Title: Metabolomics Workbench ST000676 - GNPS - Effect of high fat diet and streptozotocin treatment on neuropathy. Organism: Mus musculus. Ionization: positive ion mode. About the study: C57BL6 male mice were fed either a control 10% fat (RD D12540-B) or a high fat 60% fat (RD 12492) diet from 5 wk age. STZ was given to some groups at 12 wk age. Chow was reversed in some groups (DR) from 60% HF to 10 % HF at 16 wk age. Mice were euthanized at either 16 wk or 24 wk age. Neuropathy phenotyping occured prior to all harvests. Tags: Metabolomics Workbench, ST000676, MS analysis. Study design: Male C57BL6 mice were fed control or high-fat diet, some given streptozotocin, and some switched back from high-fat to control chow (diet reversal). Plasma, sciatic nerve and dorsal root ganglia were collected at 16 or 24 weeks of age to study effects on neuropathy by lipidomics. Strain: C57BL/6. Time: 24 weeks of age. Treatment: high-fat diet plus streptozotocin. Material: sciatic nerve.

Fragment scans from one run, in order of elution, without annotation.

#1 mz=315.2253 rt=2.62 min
59.065 6
91.052 3
172.088 3
177.168 4
227.145 4
254.979 5
298.148 3
298.171 4
298.266 4
315.223 100

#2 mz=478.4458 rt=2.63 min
88.112 74
167.993 4
215.124 2
306.314 21
324.324 9
337.270 4
371.115 3
443.261 5
460.320 23
478.446 100

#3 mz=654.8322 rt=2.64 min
337.023 6
393.086 6
469.116 3
525.181 17
581.243 56
582.247 14
637.304 100
638.309 50

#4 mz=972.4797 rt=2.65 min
581.243 12
637.305 100
638.307 9
654.332 38
972.484 36

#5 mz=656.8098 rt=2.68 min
527.185 8
581.240 18
582.245 9
583.246 38
637.305 58
638.313 4
639.311 100
640.312 12
654.331 9
656.807 24

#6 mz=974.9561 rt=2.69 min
581.242 11
637.304 99
638.308 12
639.304 5
654.328 27
655.335 3
659.285 68
660.289 4
966.441 6
974.957 100

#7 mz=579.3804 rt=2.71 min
59.063 4
301.140 100
534.285 7
579.379 43

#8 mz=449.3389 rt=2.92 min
59.062 43
202.164 2
295.322 6
386.338 3
389.249 2
431.357 2
449.339 100

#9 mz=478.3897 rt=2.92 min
88.113 84
167.998 8
207.023 3
437.285 3
478.394 100

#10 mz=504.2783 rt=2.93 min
119.083 2
161.959 2
443.223 24
461.241 4
461.264 1
487.282 10
487.309 1
504.280 100

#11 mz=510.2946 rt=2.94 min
104.106 9
167.977 6
184.072 11
283.178 3
449.239 40
467.248 3
492.352 3
493.413 3
510.291 100

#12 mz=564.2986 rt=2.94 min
443.224 46
461.231 7
504.275 100
564.299 49

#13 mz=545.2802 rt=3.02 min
183.041 12
229.002 26
379.108 9
435.170 100
545.281 49

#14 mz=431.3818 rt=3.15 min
59.064 8
209.154 10
228.196 8
311.301 13
312.301 26
329.237 9
371.208 17
385.330 10
413.324 8
431.386 100

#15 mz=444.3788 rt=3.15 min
59.063 19
185.115 3
309.204 7
310.211 37
323.222 11
324.228 47
384.253 16
384.291 2
427.370 7
444.379 100

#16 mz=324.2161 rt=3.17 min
149.022 47
205.084 22
279.095 2
279.160 47
289.167 2
307.199 3
307.259 4
324.219 100

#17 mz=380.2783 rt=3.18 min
102.128 100
149.020 11
195.123 6
205.089 4
251.041 7
279.094 4
320.169 3
339.198 3
363.274 5
363.315 6

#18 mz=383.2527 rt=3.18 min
301.141 36
323.225 100
324.226 8
341.233 3
383.254 76

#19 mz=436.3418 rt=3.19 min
149.024 20
167.031 5
279.159 4
377.126 15
383.321 5
391.278 16
391.293 9
419.318 5
419.358 4
436.348 100

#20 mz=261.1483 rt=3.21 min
98.974 100
99.981 21
140.003 30
159.035 40
160.001 32
160.033 57
226.148 19
226.193 19
243.134 20
244.129 33

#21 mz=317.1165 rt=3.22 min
95.086 1
102.132 1
105.071 1
196.911 1
256.958 3
256.969 1
258.240 3
281.238 2
282.225 2
317.113 100

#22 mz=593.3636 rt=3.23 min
251.043 3
307.109 4
363.171 19
419.225 6
419.243 7
463.329 2
475.296 12
575.402 3
576.342 2
593.366 100

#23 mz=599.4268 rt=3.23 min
219.173 87
220.176 100
221.178 41
582.381 16

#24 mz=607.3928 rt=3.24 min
301.141 86
323.226 100
329.241 62

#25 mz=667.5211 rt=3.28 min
301.139 1
309.208 14
323.224 12
327.220 1
341.236 1
383.248 3
607.496 14
625.502 1
649.517 1
667.519 100

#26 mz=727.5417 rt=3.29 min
309.208 9
323.224 5
383.247 5
443.267 17
607.497 9
667.518 100
727.538 14

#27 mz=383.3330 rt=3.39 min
81.071 1
157.100 1
301.140 38
323.226 12
383.328 100

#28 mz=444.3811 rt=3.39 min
59.062 41
185.116 4
321.235 3
323.219 4
324.224 21
384.283 7
395.312 9
409.272 8
427.383 8
444.375 100

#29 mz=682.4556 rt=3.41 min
59.062 7
353.189 4
531.271 5
581.274 4
581.306 3
637.341 72
665.343 7
682.446 100

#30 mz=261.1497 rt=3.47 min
98.976 100
99.979 80
140.001 31
141.001 28
158.996 59
159.033 52
159.997 39
160.037 28
220.102 36
226.148 48

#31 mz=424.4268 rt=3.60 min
70.067 7
133.090 1
239.147 7
323.225 10
336.322 9
338.340 7
367.365 7
381.382 23
407.342 5
424.426 100

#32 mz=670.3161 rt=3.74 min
541.158 8
597.221 21
653.282 100
653.359 5

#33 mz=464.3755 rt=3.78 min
74.097 17
124.999 2
165.092 3
181.025 2
184.071 3
310.312 1
423.322 23
447.287 18
447.391 1
464.382 100

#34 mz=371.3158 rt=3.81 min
59.063 55
111.045 28
129.052 52
147.066 19
241.179 19
259.192 30
268.977 29
312.309 22
353.350 23
371.319 100

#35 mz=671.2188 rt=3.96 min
59.062 9
281.138 5
301.146 5
393.276 4
393.301 28
608.925 8
627.214 3
653.405 4
654.281 6
671.224 100

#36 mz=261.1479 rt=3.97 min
98.976 100
99.980 32
140.005 44
140.999 23
141.011 13
158.995 37
160.000 17
178.934 15
201.024 31
201.059 16

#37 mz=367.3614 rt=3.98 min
88.075 4
88.113 100
89.116 37
279.091 4
322.305 10
349.331 3
367.364 25

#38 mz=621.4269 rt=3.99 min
59.063 6
125.003 1
184.072 14
392.278 1
413.279 2
538.241 2
556.290 4
561.202 2
561.344 4
621.427 100

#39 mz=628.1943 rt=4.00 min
223.066 22
266.996 20
281.051 22
341.019 22
355.071 74
371.101 100
429.089 22
445.116 34
593.172 8
628.196 86

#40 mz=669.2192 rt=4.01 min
59.063 9
219.174 100
279.094 11
413.263 3
564.984 5
596.369 17
596.381 8
608.957 6

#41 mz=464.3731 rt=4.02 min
74.097 40
341.023 2
343.015 2
383.329 1
417.327 2
423.316 1
429.095 3
447.110 3
464.379 100

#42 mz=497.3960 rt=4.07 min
59.062 81
377.128 45
415.262 100
437.162 40
437.213 28
437.281 75
462.388 35
479.401 53
480.412 41
480.485 73

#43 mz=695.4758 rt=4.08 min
219.173 60
242.111 9
266.980 7
413.263 5
571.370 5
580.541 50
622.395 12
678.432 27
678.457 12
695.477 100

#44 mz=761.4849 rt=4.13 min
179.105 4
184.072 3
219.173 67
688.398 3
744.458 9
761.485 100

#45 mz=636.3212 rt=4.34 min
563.235 3
589.284 9
619.295 100
636.321 14

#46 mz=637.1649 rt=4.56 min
164.953 4
328.977 3
479.081 8
581.106 91
620.300 6
637.167 100

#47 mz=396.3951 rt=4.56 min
59.062 100
295.195 3
338.334 3
338.349 5
396.396 96

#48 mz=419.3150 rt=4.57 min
71.087 15
85.103 4
127.146 10
149.022 63
167.031 7
273.213 6
275.167 14
293.172 14
363.111 6
419.318 100

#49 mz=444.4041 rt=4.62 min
129.051 3
156.135 4
174.147 9
267.270 4
311.289 13
409.375 11
426.401 4
427.372 15
427.395 2
444.407 100

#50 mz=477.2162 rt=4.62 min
215.142 11
223.052 15
243.173 4
271.205 18
279.114 27
305.034 15
335.177 54
361.098 39
417.160 100
477.222 8

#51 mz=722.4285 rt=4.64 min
101.108 1
102.128 22
509.183 2
565.251 1
621.310 26
720.121 1
722.431 100

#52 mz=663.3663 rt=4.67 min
495.257 3
509.192 4
510.191 3
565.245 2
605.312 3
621.294 7
621.321 2
622.295 3
622.327 9
663.370 100

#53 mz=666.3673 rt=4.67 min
509.186 11
565.248 10
621.311 99
666.369 100

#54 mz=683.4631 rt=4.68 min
510.190 8
511.188 11
566.251 5
567.254 12
621.304 4
622.313 18
623.316 100
683.461 25

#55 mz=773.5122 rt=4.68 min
153.139 9
184.071 17
191.142 18
203.141 5
219.174 100
335.239 5
713.223 5
756.472 9
756.503 8
756.545 5

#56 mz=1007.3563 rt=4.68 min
622.340 5
643.285 8
644.299 8
667.364 5
895.232 21
947.149 2
951.256 2
951.302 26
951.343 10
1007.354 100

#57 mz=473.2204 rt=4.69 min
147.019 10
147.116 3
165.031 4
210.992 3
229.002 3
305.034 4
361.097 10
361.196 5
417.159 100
473.224 50

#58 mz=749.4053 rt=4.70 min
87.055 6
129.101 35
129.139 2
184.070 4
565.235 2
621.322 3
634.578 3
634.607 2
643.293 42
749.403 100

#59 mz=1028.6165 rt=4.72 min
509.186 3
565.247 7
621.312 100
638.338 44
1028.610 21

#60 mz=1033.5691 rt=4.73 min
413.265 39
643.292 64
1033.572 100
